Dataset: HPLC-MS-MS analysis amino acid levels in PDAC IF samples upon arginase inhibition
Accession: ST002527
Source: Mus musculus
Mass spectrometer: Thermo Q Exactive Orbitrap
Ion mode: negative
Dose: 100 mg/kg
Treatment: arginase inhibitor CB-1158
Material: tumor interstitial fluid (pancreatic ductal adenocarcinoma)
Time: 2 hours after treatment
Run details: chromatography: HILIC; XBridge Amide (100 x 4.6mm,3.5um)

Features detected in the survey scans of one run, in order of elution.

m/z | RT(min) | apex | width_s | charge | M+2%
287.9814 | 8.91 | 5.7e4 | 6 | - | -
215.0459 | 8.91 | 5.1e4 | 12 | - | -
258.0495 | 8.91 | 4.4e4 | 9 | - | -
155.0463 | 8.91 | 4.1e4 | 10 | - | -
202.9875 | 8.91 | 3.5e4 | 10 | - | -
325.1744 | 8.93 | 3.9e5 | 6 | - | -
114.0197 | 8.93 | 3.2e5 | 13 | - | -
83.0254 | 8.93 | 3.0e5 | 16 | - | -
215.0821 | 8.93 | 1.7e5 | 12 | - | -
227.0594 | 8.93 | 1.6e5 | 6 | - | -
394.1613 | 8.93 | 1.5e5 | 6 | - | -
218.9944 | 8.93 | 1.5e5 | 12 | - | -
140.0120 | 8.93 | 1.2e5 | 7 | - | -
354.0116 | 8.93 | 1.1e5 | 6 | - | -
139.0449 | 8.93 | 7.7e4 | 12 | - | -
84.0459 | 8.93 | 6.8e4 | 10 | - | -
110.9853 | 8.93 | 5.8e4 | 22 | - | -
251.9891 | 8.93 | 5.1e4 | 9 | - | -
295.9943 | 8.93 | 4.9e4 | 9 | - | -
175.0057 | 8.93 | 4.8e4 | 17 | - | -
162.0701 | 8.95 | 5.9e5 | 9 | - | -
230.0071 | 8.95 | 3.0e5 | 12 | - | -
162.0762 | 8.95 | 2.5e5 | 7 | - | -
107.0391 | 8.95 | 1.8e5 | 10 | - | -
363.1306 | 8.95 | 1.7e5 | 9 | - | -
135.0313 | 8.95 | 1.6e5 | 23 | - | -
242.0702 | 8.95 | 1.4e5 | 6 | - | -
198.0176 | 8.95 | 1.3e5 | 10 | - | -
235.0177 | 8.95 | 1.1e5 | 9 | - | -
246.0771 | 8.95 | 1.0e5 | 6 | - | -
343.1865 | 8.95 | 8.9e4 | 6 | - | -
75.0129 | 8.95 | 7.9e4 | 11 | - | -
118.0803 | 8.95 | 5.1e4 | 9 | - | -
112.0235 | 8.95 | 5.0e4 | 27 | - | -
354.2013 | 8.95 | 4.9e4 | 6 | - | -
357.0477 | 8.95 | 4.8e4 | 6 | - | -
312.0257 | 8.98 | 5.1e5 | 13 | - | -
267.9630 | 8.98 | 4.7e5 | 12 | - | -
113.0357 | 8.98 | 4.2e5 | 13 | - | -
251.0408 | 8.98 | 3.4e5 | 6 | - | -
359.2181 | 8.98 | 3.1e5 | 9 | - | -
288.0604 | 8.98 | 2.0e5 | 7 | - | -
272.9733 | 8.98 | 1.6e5 | 7 | - | -
341.0163 | 8.98 | 1.6e5 | 12 | - | -
292.0674 | 8.98 | 1.6e5 | 6 | - | -
155.0594 | 8.98 | 1.4e5 | 9 | - | -
233.0302 | 8.98 | 1.3e5 | 9 | - | -
232.0229 | 8.98 | 1.3e5 | 7 | - | -
350.0987 | 8.98 | 1.1e5 | 9 | - | -
410.0034 | 8.98 | 1.1e5 | 11 | - | -
148.0616 | 8.98 | 9.4e4 | 14 | - | -
432.1179 | 8.98 | 9.2e4 | 7 | - | -
278.0518 | 8.98 | 8.5e4 | 7 | - | -
89.0316 | 8.98 | 7.8e4 | 13 | - | -
273.0494 | 8.98 | 7.7e4 | 12 | - | -
236.0299 | 8.98 | 7.4e4 | 7 | - | -
388.0548 | 8.98 | 7.3e4 | 6 | - | -
138.1036 | 8.98 | 6.0e4 | 9 | - | -
110.0467 | 8.98 | 5.2e4 | 7 | - | -
78.9583 | 8.98 | 5.0e4 | 24 | - | -
196.9943 | 8.98 | 4.8e4 | 14 | - | -
372.1312 | 8.98 | 4.5e4 | 10 | - | -
227.1037 | 8.98 | 3.9e4 | 13 | - | -
268.1473 | 9.00 | 7.4e5 | 10 | - | -
135.0961 | 9.00 | 4.1e5 | 13 | - | -
180.1025 | 9.00 | 3.5e5 | 13 | - | -
322.1038 | 9.00 | 2.3e5 | 7 | - | -
326.1110 | 9.00 | 2.3e5 | 9 | - | -
247.0338 | 9.00 | 2.1e5 | 6 | - | -
397.1739 | 9.00 | 1.6e5 | 10 | - | -
221.0308 | 9.00 | 1.3e5 | 10 | - | -
444.0331 | 9.00 | 1.3e5 | 14 | - | -
137.0968 | 9.00 | 1.2e5 | 11 | - | -
255.0479 | 9.00 | 1.1e5 | 7 | - | -
365.9405 | 9.00 | 8.9e4 | 11 | - | -
95.0251 | 9.00 | 8.8e4 | 27 | - | -
269.9610 | 9.00 | 8.0e4 | 9 | - | -
274.0447 | 9.00 | 6.9e4 | 7 | - | -
438.9933 | 9.00 | 5.6e4 | 11 | - | -
180.0378 | 9.00 | 5.5e4 | 13 | - | -
218.1397 | 9.00 | 4.8e4 | 6 | - | -
132.0431 | 9.00 | 4.5e4 | 7 | - | -
165.0226 | 9.00 | 4.1e4 | 9 | - | -
218.0064 | 9.00 | 3.4e4 | 14 | - | -
229.0231 | 9.02 | 5.8e5 | 10 | - | -
172.0019 | 9.02 | 3.5e5 | 26 | - | -
154.0577 | 9.02 | 3.5e5 | 21 | - | -
253.0376 | 9.02 | 2.2e5 | 9 | - | -
267.1511 | 9.02 | 1.8e5 | 10 | - | -
276.0787 | 9.02 | 1.3e5 | 10 | - | -
208.0175 | 9.02 | 1.2e5 | 9 | - | -
281.9790 | 9.02 | 9.6e4 | 17 | - | -
351.0148 | 9.02 | 8.9e4 | 6 | - | -
349.1149 | 9.02 | 8.5e4 | 9 | - | -
307.0929 | 9.02 | 8.2e4 | 9 | - | -
495.1506 | 9.02 | 6.8e4 | 11 | - | -
120.0166 | 9.02 | 5.9e4 | 22 | - | -
181.9749 | 9.02 | 5.9e4 | 7 | - | -
187.9968 | 9.02 | 5.8e4 | 9 | - | -
221.0383 | 9.02 | 5.0e4 | 9 | - | -
